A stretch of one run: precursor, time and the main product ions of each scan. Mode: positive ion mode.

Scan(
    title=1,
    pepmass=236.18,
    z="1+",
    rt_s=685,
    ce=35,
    mz_values=[86.10, 87.13],
    intensity_values=[100, 55]
)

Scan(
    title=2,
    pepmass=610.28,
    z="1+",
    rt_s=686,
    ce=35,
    mz_values=[397.23, 448.20, 398.23, 449.22, 577.30, 436.08, 195.15, 365.15, 578.28, 368.19, 236.15, 366.31, 437.18, 592.21],
    intensity_values=[100, 98, 33, 33, 22, 15, 13, 12, 11, 10, 9, 5, 4, 4]
)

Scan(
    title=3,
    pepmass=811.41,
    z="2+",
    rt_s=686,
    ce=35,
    mz_values=[736.76, 680.21, 737.50, 788.53, 1165.56, 681.00, 723.06, 1222.58, 1164.50, 666.08, 794.15, 1166.66, 1066.50, 802.23, 722.35, 666.89, 728.35, 1221.69, 1065.50, 793.30],
    intensity_values=[100, 48, 40, 23, 19, 17, 12, 10, 10, 8, 8, 7, 7, 5, 5, 5, 4, 4, 4, 3]
)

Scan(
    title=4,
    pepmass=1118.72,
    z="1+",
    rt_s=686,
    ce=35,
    mz_values=[886.56, 1060.42, 1059.50],
    intensity_values=[100, 55, 48]
)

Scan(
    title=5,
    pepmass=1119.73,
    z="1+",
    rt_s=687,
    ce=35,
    mz_values=[775.94, 1091.58, 1008.81],
    intensity_values=[100, 95, 19]
)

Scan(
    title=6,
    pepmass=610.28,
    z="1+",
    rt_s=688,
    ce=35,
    mz_values=[397.26, 448.21, 398.32, 577.28, 449.22, 195.12, 436.18, 365.22, 368.19, 578.31, 236.13, 366.26, 174.17],
    intensity_values=[100, 98, 23, 22, 22, 14, 12, 11, 10, 8, 7, 4, 3]
)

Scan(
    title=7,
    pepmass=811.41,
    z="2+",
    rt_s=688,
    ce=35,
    mz_values=[736.59, 679.87, 680.57, 788.12, 1164.54, 737.42, 722.63, 666.16, 1165.55, 793.23, 1065.49, 1221.58, 1222.57, 802.12, 1066.50, 728.16, 794.10, 994.45, 788.94, 723.52, 1166.51],
    intensity_values=[100, 29, 27, 20, 18, 16, 14, 12, 12, 8, 7, 6, 5, 5, 5, 4, 4, 4, 4, 4, 3]
)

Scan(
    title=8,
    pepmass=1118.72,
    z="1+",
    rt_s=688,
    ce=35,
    mz_values=[910.06, 681.44],
    intensity_values=[100, 51]
)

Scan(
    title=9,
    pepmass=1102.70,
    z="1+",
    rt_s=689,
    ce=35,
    mz_values=[665.26, 666.37, 647.27, 1084.57, 485.33, 1083.62, 1044.44, 486.29, 648.26, 1043.45, 607.25, 892.38, 891.46, 893.40, 971.37, 339.28, 504.23, 988.52, 632.30, 487.37, 970.36, 514.22, 637.37, 391.13, 608.41],
    intensity_values=[100, 52, 31, 26, 23, 22, 17, 14, 13, 13, 13, 12, 9, 7, 6, 5, 5, 5, 4, 4, 3, 3, 3, 3, 3]
)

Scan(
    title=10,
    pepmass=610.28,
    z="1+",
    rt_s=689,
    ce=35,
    mz_values=[397.25, 448.22, 449.28, 398.24, 577.30, 195.10, 436.07, 365.21, 368.16, 578.30, 236.22, 437.17, 366.27],
    intensity_values=[100, 96, 31, 28, 21, 15, 15, 11, 10, 9, 8, 4, 4]
)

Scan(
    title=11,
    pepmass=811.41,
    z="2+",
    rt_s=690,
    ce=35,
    mz_values=[736.63, 680.11, 737.49, 1164.52, 666.19, 1165.50, 722.72, 681.01, 788.60, 787.81, 794.07, 793.18, 801.95, 1065.50, 1221.55, 1222.59, 727.67, 1066.55, 994.51, 1166.58],
    intensity_values=[100, 45, 27, 17, 15, 12, 11, 11, 11, 9, 7, 7, 6, 6, 5, 5, 5, 4, 4, 4]
)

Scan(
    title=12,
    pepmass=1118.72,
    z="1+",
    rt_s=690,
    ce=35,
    mz_values=[999.21, 1073.90, 988.12, 635.20, 650.07],
    intensity_values=[100, 75, 63, 42, 20]
)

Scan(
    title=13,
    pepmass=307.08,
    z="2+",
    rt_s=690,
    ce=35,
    mz_values=[130.11, 355.02, 298.56, 484.11, 275.69, 269.67, 242.61, 538.25, 409.20, 299.24, 356.15, 243.29, 381.11, 485.21, 244.27, 131.14, 280.05],
    intensity_values=[100, 88, 75, 55, 48, 43, 29, 15, 11, 9, 7, 7, 6, 6, 4, 4, 3]
)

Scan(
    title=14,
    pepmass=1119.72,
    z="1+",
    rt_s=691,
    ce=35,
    mz_values=[896.43],
    intensity_values=[100]
)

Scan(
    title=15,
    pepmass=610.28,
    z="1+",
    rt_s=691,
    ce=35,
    mz_values=[397.22, 448.19, 398.26, 577.30, 449.23, 195.09, 436.15, 365.23, 368.13, 236.23, 578.39, 366.19, 434.26, 437.27],
    intensity_values=[100, 99, 25, 23, 23, 15, 14, 12, 11, 8, 7, 4, 3, 3]
)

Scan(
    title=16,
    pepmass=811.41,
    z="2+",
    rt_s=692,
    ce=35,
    mz_values=[736.69, 680.15, 737.49, 788.29, 1165.50, 681.00, 666.23, 1164.52, 722.76, 1066.56, 789.07, 794.04, 1222.59, 1065.51, 1166.56, 793.14, 1221.78, 801.78, 727.94, 994.53, 723.65],
    intensity_values=[100, 45, 26, 22, 17, 13, 12, 11, 10, 7, 7, 6, 6, 5, 5, 5, 4, 4, 4, 4, 3]
)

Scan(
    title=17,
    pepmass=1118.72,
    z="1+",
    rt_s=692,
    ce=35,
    mz_values=[1100.36],
    intensity_values=[100]
)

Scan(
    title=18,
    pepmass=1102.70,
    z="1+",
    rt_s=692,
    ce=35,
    mz_values=[666.38, 665.34, 1084.57, 648.35, 1044.42, 486.34, 647.22, 485.30, 892.62, 1083.66, 989.57, 607.41, 487.34, 891.31, 608.25, 893.52, 339.34, 971.55, 504.39, 391.32, 1043.40, 874.89, 835.39, 638.44, 356.99, 599.41, 358.30, 834.51, 392.37],
    intensity_values=[100, 88, 44, 34, 31, 22, 21, 16, 13, 12, 8, 8, 7, 6, 6, 6, 6, 6, 6, 4, 4, 4, 4, 4, 3, 3, 3, 3, 3]
)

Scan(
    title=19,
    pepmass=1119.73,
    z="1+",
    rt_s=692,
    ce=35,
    mz_values=[1088.17, 837.38],
    intensity_values=[100, 20]
)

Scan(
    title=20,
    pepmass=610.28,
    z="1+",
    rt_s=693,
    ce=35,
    mz_values=[397.28, 448.24, 398.29, 449.33, 577.31, 195.17, 436.09, 365.24, 368.30, 578.37, 236.13, 366.33, 437.26, 369.33, 434.14, 591.29, 592.30],
    intensity_values=[100, 94, 32, 31, 23, 15, 14, 12, 11, 11, 9, 5, 5, 4, 3, 3, 3]
)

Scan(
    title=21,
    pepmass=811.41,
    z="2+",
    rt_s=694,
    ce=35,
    mz_values=[736.73, 680.18, 737.47, 1165.60, 680.95, 788.58, 666.23, 722.82, 1164.63, 1222.59, 1166.63, 1066.52, 794.01, 793.21, 1065.51, 787.90, 723.49, 727.81, 995.46, 1223.53, 666.95, 801.87, 308.18],
    intensity_values=[100, 44, 39, 20, 18, 15, 14, 14, 12, 8, 8, 7, 7, 6, 6, 5, 5, 5, 5, 5, 4, 4, 3]
)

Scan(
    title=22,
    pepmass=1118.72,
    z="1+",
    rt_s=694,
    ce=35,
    mz_values=[921.04, 1074.44, 746.59, 783.18],
    intensity_values=[100, 65, 60, 14]
)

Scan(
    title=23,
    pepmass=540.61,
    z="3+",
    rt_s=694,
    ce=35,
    mz_values=[736.33, 679.92, 491.26, 525.58, 240.24, 407.28, 461.07, 808.67, 626.46, 379.12, 465.25, 174.86, 512.39, 458.96, 408.61, 685.63, 498.02],
    intensity_values=[100, 39, 21, 17, 16, 13, 10, 9, 9, 8, 7, 7, 6, 6, 6, 4, 4]
)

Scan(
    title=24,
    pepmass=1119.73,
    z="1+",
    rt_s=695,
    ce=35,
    mz_values=[910.43, 410.15, 1075.98, 1091.84],
    intensity_values=[100, 71, 68, 54]
)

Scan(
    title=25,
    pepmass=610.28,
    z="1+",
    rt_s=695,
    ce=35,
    mz_values=[397.22, 448.20, 398.23, 577.28, 449.30, 436.18, 195.21, 365.23, 368.16, 578.29, 236.13, 366.21, 437.24, 434.27],
    intensity_values=[100, 96, 23, 23, 20, 14, 13, 12, 11, 9, 7, 4, 3, 3]
)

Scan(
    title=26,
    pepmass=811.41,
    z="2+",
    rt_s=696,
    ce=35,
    mz_values=[736.68, 680.17, 737.46, 788.30, 1165.66, 1164.55, 722.71, 666.14, 681.01, 1066.58, 793.46, 1222.65, 1065.47, 788.98, 1221.61, 794.28, 802.05, 723.46, 994.49, 1223.58, 1166.62],
    intensity_values=[100, 52, 30, 18, 16, 13, 13, 12, 10, 8, 8, 7, 6, 6, 5, 4, 3, 3, 3, 3, 3]
)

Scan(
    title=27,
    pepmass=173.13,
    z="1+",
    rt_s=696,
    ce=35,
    mz_values=[156.07, 132.13, 155.18, 145.17, 131.33, 127.17],
    intensity_values=[100, 21, 18, 5, 3, 3]
)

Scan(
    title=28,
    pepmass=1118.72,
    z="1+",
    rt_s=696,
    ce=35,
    mz_values=[682.02],
    intensity_values=[100]
)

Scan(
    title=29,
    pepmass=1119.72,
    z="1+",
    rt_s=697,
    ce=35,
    mz_values=[797.60],
    intensity_values=[100]
)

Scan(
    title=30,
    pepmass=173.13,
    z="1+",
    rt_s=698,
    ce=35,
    mz_values=[156.18, 155.29, 132.08, 131.32, 145.21],
    intensity_values=[100, 30, 20, 6, 5]
)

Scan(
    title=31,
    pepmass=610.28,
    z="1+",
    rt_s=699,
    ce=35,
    mz_values=[448.17, 397.27, 449.20, 398.30, 577.33, 195.08, 436.18, 365.22, 578.31, 368.24, 236.20, 366.33, 592.25, 437.16, 369.29, 224.26, 591.42],
    intensity_values=[100, 93, 37, 31, 21, 14, 13, 13, 13, 11, 7, 6, 5, 4, 4, 3, 3]
)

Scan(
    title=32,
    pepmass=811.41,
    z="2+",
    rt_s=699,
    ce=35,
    mz_values=[736.59, 680.05, 788.12, 737.47, 1164.55, 666.11, 1165.57, 722.59, 680.91, 1065.48, 801.73, 793.55, 728.15, 1221.66, 789.01, 1066.44, 1222.61, 994.47, 1166.67, 794.28, 723.45],
    intensity_values=[100, 55, 20, 19, 18, 17, 13, 10, 9, 9, 8, 7, 7, 7, 5, 5, 5, 4, 4, 3, 3]
)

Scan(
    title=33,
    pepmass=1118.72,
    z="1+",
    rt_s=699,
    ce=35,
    mz_values=[668.26, 666.51],
    intensity_values=[100, 86]
)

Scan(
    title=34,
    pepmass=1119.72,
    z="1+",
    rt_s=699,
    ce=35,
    mz_values=[1087.17, 927.06, 1091.63, 507.55],
    intensity_values=[100, 74, 60, 30]
)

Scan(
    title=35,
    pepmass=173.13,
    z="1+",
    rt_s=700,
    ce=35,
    mz_values=[156.15, 155.30, 132.05, 145.19, 131.14, 130.27],
    intensity_values=[100, 23, 18, 9, 4, 4]
)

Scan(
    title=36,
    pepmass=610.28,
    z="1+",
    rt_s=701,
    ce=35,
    mz_values=[397.24, 448.22, 449.30, 398.23, 577.32, 195.10, 436.11, 368.20, 365.18, 578.33, 236.28, 366.27, 369.28, 434.26],
    intensity_values=[100, 98, 27, 26, 22, 14, 13, 11, 10, 9, 7, 4, 4, 3]
)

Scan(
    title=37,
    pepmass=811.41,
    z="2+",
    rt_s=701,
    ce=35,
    mz_values=[737.09, 736.41, 680.52, 679.79, 788.14, 1164.58, 722.67, 1165.59, 1221.56, 666.49, 788.96, 793.21, 665.78, 1065.49, 1222.58, 1166.64, 1066.57, 994.40, 727.77, 802.20, 793.90, 995.47, 723.54, 308.32, 1067.51, 801.49],
    intensity_values=[100, 91, 54, 38, 30, 26, 19, 18, 11, 11, 10, 10, 10, 10, 9, 8, 7, 6, 5, 5, 4, 4, 4, 4, 3, 3]
)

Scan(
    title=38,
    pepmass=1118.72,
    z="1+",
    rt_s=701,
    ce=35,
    mz_values=[1090.50, 799.73, 339.15],
    intensity_values=[100, 98, 55]
)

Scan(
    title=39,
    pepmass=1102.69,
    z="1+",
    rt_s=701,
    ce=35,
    mz_values=[665.27, 666.35, 647.22, 1084.68, 485.42, 1083.58, 1043.36, 648.26, 1044.60, 892.44, 607.23, 486.26, 891.44, 339.14, 504.29, 971.45, 608.30, 632.39, 989.52, 598.43, 988.43, 970.59],
    intensity_values=[100, 48, 29, 24, 20, 18, 14, 13, 12, 10, 9, 9, 7, 6, 5, 4, 4, 4, 4, 3, 3, 3]
)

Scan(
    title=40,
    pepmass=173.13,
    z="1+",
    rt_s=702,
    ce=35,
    mz_values=[156.06, 155.21, 132.16, 145.10, 131.29],
    intensity_values=[100, 24, 22, 8, 5]
)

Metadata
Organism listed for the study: Brassica oleracea var. capitata
MS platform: LTQ-FT (Thermo Fisher Scientific)
Sample: treatment: 0t compost; cultivar: YR Seisyun; tissue: leaf
Study: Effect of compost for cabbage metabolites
